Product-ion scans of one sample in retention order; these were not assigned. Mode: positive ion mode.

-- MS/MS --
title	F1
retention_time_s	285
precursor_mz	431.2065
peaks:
273.1029, 100
274.1010, 34
211.0724, 28
217.0799, 21
373.2453, 20
246.0852, 20
339.1948, 20
246.1289, 19
273.0143, 19
271.0807, 19
330.3241, 19
260.8885, 18
301.1028, 18
145.1080, 17
233.1099, 17
272.0909, 17
299.0893, 17
302.1156, 16

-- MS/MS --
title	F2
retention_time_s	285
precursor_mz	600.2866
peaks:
273.1084, 100
350.8696, 51
140.1474, 49
138.0465, 45
511.3274, 40
297.0790, 39
357.7292, 39
344.1282, 37
214.1107, 36
465.1713, 34
187.1053, 33
217.1005, 33
271.1036, 32
250.9170, 31
507.1280, 31
301.1201, 30
356.0522, 30
241.2108, 29

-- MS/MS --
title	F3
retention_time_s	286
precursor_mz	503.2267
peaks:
356.1581, 100
310.1454, 43
313.1095, 42
188.0691, 29
239.0608, 24
475.9298, 23
311.1617, 19
257.0863, 18
130.0986, 17
191.0354, 17
142.0637, 17
365.1681, 16
503.2220, 16
198.0783, 15
224.9473, 15
273.1003, 15
357.1484, 15
485.0918, 15

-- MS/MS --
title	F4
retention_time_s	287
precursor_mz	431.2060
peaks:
273.1025, 100
105.0704, 21
299.0718, 21
97.1133, 18
131.0835, 18
246.1100, 17
387.3336, 17
271.0896, 16
107.9626, 16
274.1071, 16
305.1465, 16
251.2637, 15
166.0694, 15
269.1963, 15
133.1011, 15
257.1055, 15
417.2529, 15
289.2037, 14

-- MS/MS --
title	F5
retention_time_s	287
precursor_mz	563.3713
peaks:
563.3785, 100
493.2443, 13
109.9467, 13
220.9442, 12
236.0117, 12
418.9622, 12
451.4596, 12
470.2976, 11
493.5360, 10
257.1310, 10
210.1767, 10
387.6824, 10
136.9681, 9
158.9528, 9
303.0992, 9
401.0453, 9
453.1782, 9
330.9101, 9

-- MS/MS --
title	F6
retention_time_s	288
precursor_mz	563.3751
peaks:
563.3753, 100
441.0995, 9
546.9412, 8
347.0509, 8
102.0666, 7
273.1587, 7
355.2373, 6
120.0593, 6
332.2220, 6
368.4424, 6
457.1015, 6
191.9966, 6
261.9116, 6
300.9679, 6
431.8559, 6
277.1171, 6
436.9791, 6
381.0488, 5

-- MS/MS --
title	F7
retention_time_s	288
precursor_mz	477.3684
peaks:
250.1811, 100
147.0564, 32
217.0936, 27
163.1282, 20
189.1024, 15
251.1796, 15
288.1671, 15
180.9281, 14
119.0574, 14
117.0363, 13
408.1674, 12
191.1289, 12
259.1231, 12
280.1703, 12
129.1514, 11
236.0973, 11
433.8352, 10
475.1484, 10

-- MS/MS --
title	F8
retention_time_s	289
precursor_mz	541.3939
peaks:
287.0771, 100
396.0031, 66
501.9638, 41
399.9060, 40
330.1031, 39
424.4880, 38
442.4729, 37
297.0992, 35
258.0829, 34
404.4803, 34
150.9707, 33
286.9268, 33
289.0770, 33
451.4806, 33
498.4916, 33
441.1579, 32
117.0879, 31
149.9523, 31

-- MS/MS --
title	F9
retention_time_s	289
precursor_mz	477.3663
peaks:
250.1767, 100
250.2069, 34
161.1307, 15
225.0994, 15
249.8176, 15
287.0819, 14
422.1884, 14
120.0723, 14
216.8950, 14
217.1031, 14
215.0347, 13
252.1762, 13
262.0823, 12
308.6751, 12
133.0827, 11
251.1726, 11
416.0258, 11
313.1785, 11

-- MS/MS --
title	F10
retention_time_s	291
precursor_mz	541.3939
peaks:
349.1111, 100
201.0618, 53
539.2335, 41
287.0812, 38
238.9603, 24
395.4885, 24
274.1070, 22
350.1210, 22
451.9926, 22
217.0915, 21
348.9966, 21
269.0754, 20
386.4763, 19
289.0955, 19
252.1510, 19
259.9473, 19
196.1809, 18
231.0964, 18

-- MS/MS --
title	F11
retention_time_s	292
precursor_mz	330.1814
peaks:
147.0561, 100
133.0400, 90
163.1229, 76
189.0978, 51
161.0721, 48
119.0586, 35
135.0564, 35
135.0739, 35
213.0605, 35
173.0066, 34
117.0448, 30
179.0466, 28
202.0307, 27
133.0666, 26
109.1176, 25
240.1082, 25
175.0850, 24
134.0396, 23

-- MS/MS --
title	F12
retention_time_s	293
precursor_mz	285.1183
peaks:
163.1235, 100
236.0076, 96
222.0423, 94
263.0681, 84
119.0606, 78
120.0804, 76
265.0876, 67
186.9911, 59
175.0175, 58
261.0590, 58
156.0453, 56
143.0176, 55
189.0934, 55
114.8460, 54
107.0640, 53
144.0811, 52
148.0656, 52
191.1223, 52

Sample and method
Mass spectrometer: maXis
Sample: material: natural product library compound MLS000697730; method: Bruker maXis qTOF, positive ESI, C18 reversed phase LC-MS/MS; run type: standard
Study: NIH Natural Products Library
MassIVE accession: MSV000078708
